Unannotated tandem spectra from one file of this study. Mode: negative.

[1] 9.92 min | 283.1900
59.0134   5
94.9345   4
183.0142   7
193.1630   3
205.1619   3
209.0274   9
210.0325   6
217.1592   5
223.0425   8
237.0600   4
237.1307   4
238.0597   3
239.0719   3
239.2026   13
281.1211   100
281.2467   9
283.1868   3
283.1942   6

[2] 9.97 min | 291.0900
59.0112   6
79.9566   100
80.9658   9
129.0902   7
139.1108   6
184.0548   10
195.0116   5
209.0282   8
221.1540   9
227.2012   6
237.0630   6
261.1524   7

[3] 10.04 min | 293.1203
59.0131   14
67.0297   26
79.9595   6
151.0868   5
170.0003   4
192.1168   4
207.0279   4
220.1487   6
221.1512   10
222.1580   5
229.1618   7
231.1729   5
235.0448   5
247.1665   5
268.0393   5
277.0877   5
291.1061   7
293.1206   100

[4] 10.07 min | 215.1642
59.0132   100
171.1390   19
215.1630   28

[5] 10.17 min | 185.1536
185.1532   100

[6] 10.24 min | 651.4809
281.2485   100
282.2520   21
325.2377   98
326.2410   25

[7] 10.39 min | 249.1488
79.9576   100
122.0371   13
148.0525   16
158.0351   12
171.9844   39
176.9922   14
184.0023   39
184.9978   11
191.0106   10
205.1595   31
213.0178   11
217.0532   29
218.0528   11
232.0715   18
249.1527   47

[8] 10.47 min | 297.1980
59.0130   5
79.9575   4
170.0053   5
183.0125   100
184.0164   13
185.0084   7
197.0271   15
201.9942   5
209.0294   9
210.0359   4
211.0425   8
216.0096   11
223.0439   4
225.0590   10
230.0223   6
231.1732   4
237.0557   4
239.0736   5
251.0739   4
253.2177   5
265.0915   4
295.1379   59

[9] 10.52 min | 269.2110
59.0142   36
151.0399   35
155.1039   31
251.2057   44
269.2102   100

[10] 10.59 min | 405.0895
59.0131   8
61.9889   5
79.9571   100
80.9653   15
273.1173   7
301.1127   6
333.1382   8
337.0880   18
338.0887   3
339.0826   4
369.1137   21
370.1191   4
371.1107   6
373.0639   27
374.0645   3
375.0568   6
405.0920   13

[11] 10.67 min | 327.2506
59.0136   21
111.0132   4
139.0395   17
151.0408   6
167.0703   14
167.1432   3
196.1106   30
209.1162   4
210.1255   13
247.1704   3
265.2539   23
269.2089   3
281.2486   69
282.2538   17
283.2648   100
284.2653   27
284.2914   5
287.0136   3
309.2455   5
310.2481   3

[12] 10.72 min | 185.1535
59.0142   100
157.0623   97
185.1548   94

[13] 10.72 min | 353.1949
59.0139   62
61.9878   30
79.9575   41
205.1616   35
224.1411   27
309.2805   100
311.2934   57

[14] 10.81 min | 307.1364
57.0335   3
59.0134   5
79.9572   3
92.0497   3
207.0124   6
221.0357   3
223.0430   6
235.0424   6
237.0558   6
243.1740   5
249.0599   3
250.1187   4
251.0758   5
263.0744   6
265.0984   4
277.0950   3
305.0128   4
305.2147   3
307.1364   100

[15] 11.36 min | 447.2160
59.0136   5
121.0646   5
286.1346   4
301.1595   100
302.1622   23

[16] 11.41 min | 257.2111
199.1746   20
213.1810   14
255.2375   14
257.2119   100

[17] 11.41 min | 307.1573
59.0138   41
79.9585   23
132.0605   21
170.0057   32
178.0555   24
183.0116   87
184.0162   35
195.0148   25
196.0203   24
197.0301   31
207.0076   35
209.0269   100
216.0069   25
221.0287   20
223.0439   76
224.0482   20
237.0602   78
238.0625   22
243.1764   56
244.1777   29
249.0551   24
251.0748   45

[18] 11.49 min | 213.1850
213.1857   100

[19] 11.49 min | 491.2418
59.0125   3
301.1591   100
302.1623   24

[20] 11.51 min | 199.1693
59.0146   65
199.1703   100

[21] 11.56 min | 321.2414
59.0121   100
61.9901   50
79.9571   70
183.0110   45
209.0276   50
219.1728   42
235.0463   45
257.1863   62
257.1990   41
305.1224   45
319.1342   79
319.2296   45

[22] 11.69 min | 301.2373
59.0136   23
71.0497   13
72.9928   61
75.0072   29
79.9597   12
101.0231   38
125.0973   13
176.1392   13
184.0160   16
185.0085   35
195.1783   13
197.1893   67
201.1286   13
218.0060   15
257.2072   19
299.1484   24
301.2383   100

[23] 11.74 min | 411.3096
57.0339   78
59.0140   100
73.0658   39
212.1047   76
367.3153   48
411.3054   52

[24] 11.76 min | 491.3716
59.0139   11
61.9890   21
72.9929   10
301.1590   100
302.1603   22
303.1601   9
311.1673   11
331.3006   73
332.3071   22
403.3930   66
404.3965   18

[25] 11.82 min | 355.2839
59.0138   41
207.0999   29
210.1247   100
224.1042   30
311.2961   42
323.2535   31

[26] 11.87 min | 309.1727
59.0137   8
79.9568   9
170.0034   13
183.0116   100
184.0174   15
185.0086   7
196.0206   11
197.0266   18
199.1719   9
201.9946   8
209.0266   26
210.0334   11
211.0435   10
216.0087   13
223.0435   15
225.0564   8
230.0260   8
237.0602   8
245.1905   14
251.0754   19
265.0900   14
307.1367   25

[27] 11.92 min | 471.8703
59.0136   25
61.9880   100
62.9910   8
63.9609   7
79.9573   24
80.9640   9
96.9596   37
114.9261   14
116.9239   8
219.0218   7
249.1871   6

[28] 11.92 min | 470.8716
59.0136   17
61.9880   100
63.9932   5
79.9570   17
80.9656   7
96.9596   20
98.9530   4
114.9254   5
167.1479   4
171.0467   4
389.2445   4
390.2603   11
391.2539   4
408.2617   6

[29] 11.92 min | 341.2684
59.0134   14
125.0229   5
139.0392   50
140.0441   8
153.1284   6
154.0624   5
155.1477   9
167.0698   77
167.1427   26
168.0743   11
196.1103   100
197.1146   13
209.1174   7
209.1902   11
210.1254   20
211.0450   4
213.0216   8
265.2528   83
266.2596   14
297.2403   7
309.2454   26

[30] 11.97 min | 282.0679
79.9571   100

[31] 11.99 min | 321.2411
59.0137   15
78.9589   100
96.9605   13
183.0123   22
209.0896   22

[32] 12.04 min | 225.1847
44.9975   89
225.1849   100

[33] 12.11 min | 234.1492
179.0688   6
218.1184   8
234.1501   100

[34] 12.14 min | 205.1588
189.1318   13
205.1597   100

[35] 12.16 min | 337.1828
183.0113   88
197.0304   16
210.0308   12
216.0086   18
223.0399   10
225.0606   12
237.0563   14
239.0765   11
265.0898   12
279.1015   12
295.2642   11
335.1668   41
337.1833   100

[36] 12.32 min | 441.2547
59.0132   46
61.9875   48
96.9587   24
122.9769   21
441.2532   100

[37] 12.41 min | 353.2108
59.0133   93
96.9593   100
111.0105   25
122.9753   34
181.1610   26
209.1169   60
210.1253   86
262.9979   29
265.0156   24
279.2704   26
293.1701   24
315.1577   35
315.1680   51
323.2607   41
351.1874   43
351.2023   24

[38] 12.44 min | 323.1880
59.0132   7
79.9577   7
183.0115   100
184.0163   13
185.0172   6
195.0100   5
196.0169   8
197.0276   20
201.9906   6
209.0265   13
210.0332   9
211.0453   8
216.0088   13
223.0430   18
225.0379   5
225.0562   11
237.0626   16
239.0730   15
251.0760   9
265.0900   9
281.2506   26
321.1504   28

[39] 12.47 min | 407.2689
72.9950   6
183.0119   8
197.0282   7
231.1718   8
247.2100   5
261.2220   100
262.2260   20
325.1815   19
326.1870   5
327.1839   5
389.2497   9
405.2784   7
407.2733   5

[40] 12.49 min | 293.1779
79.9571   47
96.9597   100
98.9549   7
135.0801   4
192.1161   5
220.1487   8
293.1801   53

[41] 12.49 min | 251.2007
249.1868   23
251.2001   100

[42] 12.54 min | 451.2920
44.9977   100
59.0145   31
152.9652   15
261.2197   15
389.2577   34
390.2534   14

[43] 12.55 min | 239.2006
59.0131   100
239.1997   79

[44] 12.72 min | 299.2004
59.0135   31
71.0480   17
72.9918   16
153.0539   42
183.0117   100
184.0170   20
239.2019   15
255.2247   15
297.1471   38
297.2437   30

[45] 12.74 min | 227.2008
59.0125   4
227.2013   100

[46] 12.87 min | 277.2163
59.0157   40
96.9579   42
277.2200   100

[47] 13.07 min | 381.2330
59.0125   46
96.9595   36
122.9757   18
253.0922   27
267.1074   21
381.2305   100

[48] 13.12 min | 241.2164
59.0136   11
93.0008   11
149.0076   9
223.0248   12
241.2171   100

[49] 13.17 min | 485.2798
59.0132   18
61.9880   100
79.9578   25
80.9662   11
154.9451   10
391.2576   11
485.2818   73

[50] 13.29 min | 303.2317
59.0137   94
241.2174   100
242.2246   28
255.2360   22
301.2179   42
303.2340   52

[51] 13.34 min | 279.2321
279.2314   100

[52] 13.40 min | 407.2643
59.0129   57
61.9887   59
94.9781   52
170.9776   54
261.2163   93
261.2269   57
387.2739   67
389.2555   100
405.2871   56

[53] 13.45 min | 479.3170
59.0135   100
61.9878   13
150.9882   3
387.2704   4
389.2521   17
390.2533   3
419.2992   6

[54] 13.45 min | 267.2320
59.0143   35
267.2314   100

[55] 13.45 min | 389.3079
59.0135   100

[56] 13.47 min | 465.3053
59.0135   100
61.9878   24
387.2737   5
389.2534   18
390.2534   4
405.2837   9
406.2857   5
407.2639   4

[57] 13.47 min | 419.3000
59.0133   94
61.9892   39
165.0014   42
387.2734   100
388.2761   42
389.2511   65
403.2715   59

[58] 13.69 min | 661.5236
255.2324   100
256.2352   14

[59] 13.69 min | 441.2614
59.0137   100
61.9873   90
157.0869   93

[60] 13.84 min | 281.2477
183.0115   2
279.2340   3
281.2478   100

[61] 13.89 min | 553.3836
59.0142   100
165.0048   62
208.9772   50
226.9883   62
269.2487   55

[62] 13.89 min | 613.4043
59.0135   8
61.9880   20
124.0784   5
140.0709   30
181.0989   4
185.1542   8
208.9774   6
226.9863   36
227.9866   6
228.9685   4
228.9837   4
244.9970   8
255.2318   4
281.2478   100
282.2513   28
283.2630   14
362.2678   23
380.2795   83
381.2843   17
382.2848   3
465.2505   16
466.2558   3

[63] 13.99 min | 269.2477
269.2488   100
